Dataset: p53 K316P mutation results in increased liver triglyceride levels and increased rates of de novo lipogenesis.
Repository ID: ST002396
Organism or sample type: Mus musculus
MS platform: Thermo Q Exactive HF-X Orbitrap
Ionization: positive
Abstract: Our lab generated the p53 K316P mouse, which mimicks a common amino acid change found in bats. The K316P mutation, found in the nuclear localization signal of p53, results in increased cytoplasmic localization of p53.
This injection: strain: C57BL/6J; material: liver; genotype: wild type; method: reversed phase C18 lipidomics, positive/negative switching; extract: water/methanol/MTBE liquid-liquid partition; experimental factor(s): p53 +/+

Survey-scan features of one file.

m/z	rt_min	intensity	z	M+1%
955.758	13.31	5.7e6	-	-
883.718	13.31	5.4e6	-	-
1010.815	13.31	4.7e6	-	-
959.782	13.31	4.7e6	-	-
917.798	13.31	3.7e6	-	-
923.768	13.31	3.6e6	-	-
567.441	13.31	3.4e6	-	-
338.277	13.31	3.0e6	-	-
296.295	13.31	2.5e6	-	-
618.517	13.31	2.4e6	-	-
267.211	13.31	2.2e6	-	-
1497.977	13.33	3.2e7	1	95
939.684	13.33	3.2e7	1	68
790.692	13.33	3.0e7	1	55
973.726	13.33	2.9e7	1	64
988.834	13.33	2.3e7	1	75
1202.335	13.33	1.7e7	1	116
989.700	13.33	1.4e7	1	81
1518.028	13.33	7.9e6	1	85
1038.848	13.33	7.7e6	1	96
1052.862	13.33	6.7e6	1	86
900.802	13.33	6.1e6	-	-
517.425	13.33	5.4e6	-	-
974.818	13.33	5.2e6	-	-
821.662	13.33	4.0e6	-	-
426.467	13.33	3.9e6	-	-
916.793	13.33	3.9e6	-	-
957.773	13.33	3.1e6	-	-
825.696	13.35	2.2e7	1	67
854.723	13.35	1.7e7	1	58
947.712	13.35	1.4e7	-	-
660.664	13.35	1.3e7	-	-
619.472	13.35	1.1e7	1	46
1526.008	13.35	8.1e6	1	68
521.456	13.35	4.9e6	-	-
340.394	13.35	2.4e6	-	-
897.694	13.38	2.6e7	1	67
938.818	13.38	2.2e7	1	64
889.669	13.38	2.1e7	1	76
847.680	13.38	2.0e7	1	54
952.833	13.38	1.6e7	1	73
1437.980	13.38	8.9e6	-	-
615.499	13.40	9.4e6	-	-
218.668	13.40	7.7e6	-	-
1776.429	13.40	7.7e6	1	86
1746.461	13.40	5.5e6	-	-
279.094	13.40	4.2e6	-	-
978.849	13.42	3.3e7	1	73
859.717	13.42	1.5e7	1	60
936.802	13.42	1.3e7	-	-
1771.477	13.42	7.7e6	-	-
950.816	13.42	6.8e6	1	62
886.749	13.42	6.0e6	1	71
523.451	13.42	5.7e6	-	-
261.221	13.42	3.6e6	-	-
807.648	13.42	3.3e6	-	-
872.683	13.42	2.5e6	-	-
1014.849	13.44	3.5e7	1	76
1028.866	13.44	2.6e7	1	82
909.732	13.44	1.0e7	-	-
1827.453	13.44	8.8e6	-	-
311.237	13.44	6.1e6	-	-
1821.491	13.44	6.0e6	1	119
293.226	13.44	3.3e6	-	-
986.814	13.47	8.9e6	1	74
1503.011	13.47	8.3e6	-	-
1802.444	13.47	4.5e6	-	-
665.515	13.47	4.4e6	-	-
1520.047	13.47	3.1e6	-	-
975.740	13.49	2.5e7	-	-
977.756	13.49	1.7e7	-	-
999.742	13.49	1.3e7	1	56
1447.964	13.49	1.2e7	1	100
778.692	13.49	3.4e6	-	-
664.457	13.49	3.3e6	-	-
645.488	13.51	3.5e7	1	55
830.723	13.51	2.0e7	1	59
695.503	13.51	1.7e7	1	59
673.520	13.51	1.5e7	1	43
1399.965	13.51	1.2e7	1	77
863.693	13.51	1.2e7	1	84
724.718	13.51	2.9e6	-	-
340.394	13.51	2.3e6	-	-
1443.009	13.53	2.0e7	1	91
268.264	13.53	3.9e6	-	-
1745.462	13.53	3.4e6	-	-
533.457	13.53	3.4e6	-	-
1499.993	13.56	3.0e7	1	79
1277.357	13.56	2.9e7	1	96
585.488	13.56	2.7e7	1	38
1276.354	13.56	2.0e7	-	-
865.729	13.56	1.3e7	-	-
559.473	13.56	7.9e6	1	34
760.585	13.56	3.7e6	-	-
967.713	13.58	1.6e7	-	-
569.457	13.58	1.3e7	1	46
1016.867	13.58	1.3e7	1	73
1030.878	13.58	9.3e6	1	76
641.514	13.58	3.8e6	-	-
609.489	13.58	3.7e6	-	-
1004.864	13.60	3.2e7	1	73
561.488	13.60	2.0e7	1	42
979.774	13.60	1.3e7	1	67
889.726	13.60	9.5e6	1	39
1824.513	13.60	6.0e6	1	93
1002.761	13.60	4.6e6	-	-
1797.487	13.60	2.7e6	1	174
962.818	13.63	1.6e7	1	60
1504.025	13.63	1.2e7	1	66
958.787	13.63	1.2e7	1	55
885.731	13.63	1.0e7	-	-
587.504	13.63	1.0e7	1	55
287.237	13.63	5.6e6	-	-
839.712	13.63	4.7e6	-	-
467.410	13.63	4.3e6	-	-
493.426	13.63	4.0e6	-	-
343.296	13.63	2.9e6	-	-
955.773	13.65	3.2e7	1	52
975.742	13.65	2.7e7	1	90
521.457	13.65	2.2e7	1	40
675.535	13.65	2.1e7	1	54
519.442	13.65	1.5e7	-	-
766.691	13.65	1.0e7	1	55
697.519	13.65	9.9e6	-	-
991.713	13.65	8.0e6	-	-
546.461	13.65	6.4e6	-	-
551.503	13.65	3.4e6	-	-
671.503	13.67	1.5e7	-	-
914.820	13.67	9.1e6	-	-
928.834	13.67	7.4e6	-	-
938.819	13.72	1.3e7	-	-
218.670	13.72	1.3e7	-	-
1723.477	13.72	1.0e7	1	116
1780.460	13.72	9.5e6	-	-
861.733	13.74	3.5e7	1	58
1775.507	13.74	2.7e7	1	114
1749.495	13.74	1.9e7	1	142
617.514	13.74	1.8e7	1	44
550.491	13.74	1.5e7	-	-
263.237	13.74	1.0e7	-	-
1351.376	13.76	2.4e7	1	85
835.717	13.76	1.6e7	1	66
1350.371	13.76	1.3e7	-	-
781.632	13.76	5.4e6	-	-
311.237	13.78	1.5e7	-	-
1799.504	13.78	9.3e6	1	170
293.226	13.78	8.0e6	-	-
968.718	13.78	7.2e6	-	-
990.848	13.81	2.9e7	1	69
1004.864	13.81	2.8e7	1	61
885.734	13.81	1.3e7	1	63
578.514	13.81	1.2e7	-	-
1773.493	13.81	1.1e7	1	104
1030.879	13.81	1.0e7	-	-
1016.866	13.81	8.9e6	-	-
962.814	13.81	8.8e6	-	-
952.746	13.83	3.4e7	-	-
1825.519	13.83	7.5e6	1	80
832.738	13.85	2.5e7	1	59
940.835	13.85	2.4e7	1	71
1471.037	13.85	2.1e7	1	84
1475.995	13.85	1.9e7	1	98
673.520	13.85	9.6e6	-	-
663.453	13.85	3.7e6	-	-
1427.997	13.87	3.1e7	1	84
891.684	13.87	2.4e7	1	53
954.847	13.87	2.1e7	1	71
1497.055	13.87	1.8e7	1	85
1502.004	13.87	1.4e7	1	85
1445.023	13.87	1.2e7	1	66
977.755	13.87	1.0e7	1	55
806.722	13.87	9.3e6	-	-
758.570	13.87	7.0e6	-	-
1402.981	13.87	6.1e6	-	-
535.472	13.87	6.0e6	-	-
1507.047	13.87	5.8e6	-	-
841.729	13.89	2.7e7	1	55
867.742	13.89	2.4e7	-	-
677.550	13.89	2.3e7	-	-
863.709	13.89	2.1e7	-	-
958.792	13.89	1.9e7	1	39
585.488	13.89	1.7e7	1	60
889.724	13.89	1.5e7	1	68
969.727	13.89	1.4e7	-	-
1018.879	13.89	1.0e7	1	86
1032.896	13.89	9.4e6	1	83
551.503	13.89	5.9e6	-	-
240.232	13.89	4.4e6	-	-
892.742	13.89	3.7e6	-	-
1006.881	13.92	2.6e7	1	67
1024.831	13.92	2.2e7	1	82
964.832	13.92	9.6e6	1	76
978.842	13.92	9.4e6	-	-
613.519	13.92	6.7e6	-	-
1832.494	13.92	6.1e6	1	101
943.715	13.94	3.0e7	1	76
911.788	13.94	2.3e7	-	-
337.274	13.94	2.1e7	-	-
1801.520	13.94	2.0e7	1	90
1827.535	13.94	9.8e6	1	81
1806.478	13.94	8.9e6	1	104
963.815	13.94	8.0e6	-	-
887.748	13.94	7.6e6	-	-
967.851	13.96	2.6e7	-	-
1424.390	13.96	2.5e7	-	-
960.801	13.96	1.8e7	1	68
313.274	13.96	1.4e7	-	-
861.729	13.96	1.3e7	-	-
269.227	13.96	1.3e7	-	-
1781.466	13.96	1.3e7	1	74
287.237	13.96	1.1e7	-	-
982.794	13.96	4.6e6	-	-
893.750	13.96	3.7e6	-	-
957.792	13.98	2.6e7	-	-
589.518	13.98	1.4e7	-	-
521.457	13.98	1.3e7	-	-
980.777	13.98	1.2e7	-	-
1026.840	13.98	6.9e6	-	-
829.728	14.01	3.2e7	1	57
675.535	14.01	2.5e7	-	-
523.472	14.01	2.2e7	-	-
930.846	14.01	1.1e7	-	-
1780.544	14.03	2.0e7	-	-
1701.494	14.03	1.6e7	1	166
863.750	14.05	2.3e7	-	-
263.237	14.05	1.2e7	-	-
1733.468	14.05	1.2e7	-	-
617.513	14.05	8.9e6	-	-
757.630	14.05	6.7e6	-	-
956.865	14.10	2.6e7	-	-
525.467	14.10	1.0e7	-	-
319.263	14.10	3.9e6	-	-
1778.527	14.12	1.3e7	1	155
914.823	14.12	9.5e6	-	-
1090.763	14.12	5.4e6	-	-
893.699	14.14	2.9e7	1	60
992.863	14.14	1.3e7	1	56
943.716	14.14	1.0e7	1	94
864.751	14.14	1.0e7	-	-
1732.463	14.14	8.1e6	-	-
597.489	14.17	2.9e7	1	49
647.503	14.17	2.1e7	1	62
1498.414	14.17	1.9e7	1	134
957.866	14.17	1.8e7	-	-
902.732	14.17	1.3e7	-	-
1503.410	14.17	1.3e7	-	-
1430.012	14.17	1.0e7	1	80
1006.880	14.17	9.8e6	1	67
852.714	14.17	9.5e6	-	-
1403.995	14.17	8.5e6	-	-
1758.479	14.17	7.0e6	1	161
1456.025	14.17	4.6e6	-	-
1454.007	14.17	4.5e6	-	-
679.566	14.19	1.4e7	1	43
714.620	14.19	1.3e7	1	65
979.775	14.19	8.7e6	1	73
1451.993	14.19	7.4e6	-	-
1742.529	14.19	5.0e6	-	-
1184.843	14.19	3.4e6	-	-
865.726	14.21	3.0e7	1	64
959.806	14.21	2.8e7	1	64
981.789	14.21	1.6e7	1	71
537.488	14.21	1.5e7	-	-
1020.894	14.21	1.2e7	1	65
1034.909	14.21	9.2e6	1	81
844.746	14.21	9.0e6	-	-
1078.935	14.21	8.5e6	-	-
495.441	14.21	8.3e6	-	-
972.748	14.21	8.1e6	-	-
1831.567	14.21	6.6e6	-	-
1000.834	14.23	3.4e7	1	69
869.760	14.23	3.2e7	-	-
994.880	14.23	2.8e7	1	85
677.550	14.23	2.6e7	1	51
1008.897	14.23	2.2e7	1	60
1051.915	14.23	2.1e7	1	97
615.535	14.23	2.0e7	1	54
918.759	14.23	8.8e6	1	35
808.739	14.23	8.7e6	1	37
613.520	14.23	8.6e6	1	48
917.755	14.23	7.2e6	-	-
1836.527	14.23	6.3e6	1	100
1404.999	14.23	5.4e6	-	-
279.093	14.23	3.8e6	-	-
313.253	14.23	3.5e6	-	-
868.741	14.23	2.9e6	-	-
945.730	14.26	3.3e7	1	71
339.289	14.26	1.6e7	1	23
1026.848	14.26	1.0e7	1	81
890.768	14.26	5.6e6	-	-
1025.899	14.28	3.4e7	1	53
982.881	14.28	2.5e7	1	75
962.817	14.28	2.0e7	1	58
939.819	14.28	1.9e7	-	-
966.844	14.28	1.0e7	1	53
269.226	14.28	9.6e6	-	-
1784.494	14.28	9.6e6	1	152
1810.512	14.28	8.5e6	1	115
1805.553	14.28	7.6e6	1	163
983.798	14.28	6.5e6	-	-
1832.572	14.28	6.4e6	1	62
866.832	14.28	5.8e6	-	-
624.507	14.30	3.5e7	-	-
785.737	14.30	1.2e7	-	-
1781.546	14.30	1.1e7	-	-
1004.856	14.30	9.9e6	-	-
941.832	14.30	6.4e6	-	-
758.570	14.30	5.8e6	-	-
617.547	14.30	3.4e6	-	-
1574.431	14.33	3.1e7	1	92
570.547	14.33	2.0e7	-	-
830.804	14.33	1.7e7	-	-
985.897	14.33	1.7e7	-	-
1783.572	14.35	1.7e7	1	113
524.476	14.35	5.0e6	-	-
839.751	14.37	3.4e7	1	59
865.766	14.37	1.4e7	1	77
245.226	14.37	4.9e6	-	-
263.237	14.39	1.3e7	-	-
796.738	14.39	1.2e7	-	-
831.741	14.39	1.2e7	1	80
527.483	14.39	6.6e6	-	-
918.846	14.42	9.9e6	-	-
218.675	14.42	9.5e6	-	-
1679.512	14.42	6.3e6	1	91
1711.483	14.44	6.7e6	-	-
958.877	14.46	3.0e7	1	77
970.879	14.46	2.3e7	1	72
921.730	14.46	2.1e7	1	77
934.784	14.46	1.7e7	-	-
1736.496	14.46	1.7e7	1	138
1762.512	14.46	1.6e7	1	104
677.550	14.46	7.4e6	-	-
1809.588	14.46	7.0e6	-	-
938.816	14.48	3.1e7	-	-
929.758	14.48	2.5e7	1	54
955.775	14.48	2.4e7	1	67
623.503	14.48	1.9e7	1	41
984.895	14.48	1.9e7	-	-
981.790	14.48	1.3e7	1	68
964.831	14.48	1.1e7	1	69
1788.529	14.48	9.5e6	1	115
960.806	14.48	9.3e6	-	-
1008.894	14.48	4.0e6	-	-
679.566	14.51	3.2e7	1	44
947.745	14.51	2.6e7	-	-
1646.448	14.51	2.0e7	1	150
996.894	14.51	1.6e7	1	72
1010.912	14.51	1.2e7	-	-
597.488	14.51	9.7e6	-	-
650.523	14.51	7.5e6	-	-
1028.867	14.51	6.7e6	1	84
968.862	14.51	6.7e6	-	-
944.771	14.51	5.5e6	-	-
1814.538	14.51	5.3e6	1	100
647.504	14.51	4.4e6	-	-
983.803	14.53	2.2e7	1	63
961.821	14.53	2.0e7	1	72
946.787	14.53	8.9e6	-	-
587.504	14.53	8.6e6	-	-
1022.910	14.53	8.1e6	1	65
894.861	14.53	7.7e6	-	-
587.540	14.53	6.6e6	-	-
1750.506	14.53	6.5e6	1	101
1036.927	14.53	5.4e6	1	86
690.618	14.53	5.0e6	-	-
1747.560	14.53	4.8e6	-	-
1184.839	14.53	4.5e6	-	-
994.873	14.53	3.8e6	-	-
806.570	14.53	3.7e6	-	-
643.565	14.53	3.5e6	-	-
987.836	14.53	2.9e6	-	-
760.582	14.53	2.0e6	-	-
617.550	14.55	3.4e7	1	41
940.831	14.55	2.9e7	1	63
920.771	14.55	2.7e7	1	51
919.771	14.55	2.5e7	-	-
868.847	14.55	2.0e7	1	58
537.488	14.55	2.0e7	1	36
810.755	14.55	2.0e7	1	58
561.524	14.55	1.9e7	1	37
871.769	14.55	1.5e7	-	-
878.729	14.55	1.2e7	-	-
973.763	14.55	1.1e7	1	68
383.367	14.55	9.6e6	-	-
904.743	14.55	8.5e6	-	-
847.758	14.55	7.4e6	-	-
841.724	14.55	7.1e6	-	-
886.858	14.55	4.8e6	1	50
547.473	14.55	3.5e6	-	-
641.551	14.55	2.5e6	-	-
820.741	14.55	2.4e6	-	-
1004.863	14.58	3.4e7	-	-
565.519	14.58	3.4e7	1	38
1289.189	14.58	1.3e7	1	104
495.441	14.58	1.1e7	1	33
257.226	14.58	1.0e7	-	-
243.211	14.58	1.0e7	-	-
1019.942	14.58	1.0e7	-	-
740.678	14.58	8.4e6	1	47
